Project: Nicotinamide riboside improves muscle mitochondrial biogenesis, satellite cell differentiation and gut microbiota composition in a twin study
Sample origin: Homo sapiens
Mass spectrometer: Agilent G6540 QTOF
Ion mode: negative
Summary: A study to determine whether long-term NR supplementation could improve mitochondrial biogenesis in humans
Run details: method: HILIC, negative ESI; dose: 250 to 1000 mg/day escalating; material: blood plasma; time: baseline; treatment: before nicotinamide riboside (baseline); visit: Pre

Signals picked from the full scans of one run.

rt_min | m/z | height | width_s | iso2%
1.48 | 354.996 | 1.1e3 | 15 | -
1.48 | 554.995 | 1.0e3 | 9 | -
1.48 | 809.004 | 1.0e3 | 14 | -
1.48 | 396.996 | 1.0e3 | 4 | -
1.48 | 699.001 | 1.0e3 | 53 | -
1.48 | 494.995 | 9.9e2 | 27 | -
1.48 | 262.992 | 9.8e2 | 20 | -
1.48 | 625.001 | 9.7e2 | 7 | -
1.48 | 570.999 | 9.1e2 | 21 | -
1.48 | 671.003 | 9.0e2 | 18 | -
1.48 | 825.008 | 8.4e2 | 10 | -
1.49 | 415.001 | 1.2e3 | 4 | -
1.49 | 563.000 | 1.2e3 | 34 | -
1.49 | 292.988 | 1.1e3 | 30 | -
1.49 | 633.002 | 1.1e3 | 18 | -
1.49 | 474.995 | 1.0e3 | 14 | -
1.49 | 643.001 | 9.5e2 | 28 | -
1.49 | 775.007 | 9.0e2 | 23 | -
1.49 | 745.003 | 9.0e2 | 10 | -
1.49 | 336.992 | 8.7e2 | 10 | -
1.50 | 498.997 | 1.2e3 | 6 | -
1.50 | 567.000 | 1.2e3 | 31 | -
1.50 | 620.997 | 1.1e3 | 16 | -
1.50 | 288.997 | 1.1e3 | 9 | -
1.50 | 516.992 | 1.1e3 | 6 | -
1.50 | 622.999 | 1.0e3 | 19 | -
1.50 | 506.996 | 9.7e2 | 21 | -
1.50 | 715.005 | 8.7e2 | 10 | -
1.51 | 614.997 | 1.1e3 | 9 | -
1.51 | 448.996 | 1.1e3 | 13 | -
1.51 | 814.996 | 1.0e3 | 16 | -
1.51 | 732.997 | 9.6e2 | 7 | -
1.51 | 783.002 | 9.3e2 | 2 | -
1.51 | 575.003 | 8.9e2 | 6 | -
1.51 | 412.995 | 8.9e2 | 18 | -
1.51 | 224.762 | 8.8e2 | 4 | -
1.51 | 803.003 | 8.7e2 | 56 | -
1.51 | 685.009 | 8.6e2 | 4 | -
1.52 | 560.998 | 1.2e3 | 17 | -
1.52 | 384.992 | 1.1e3 | 13 | -
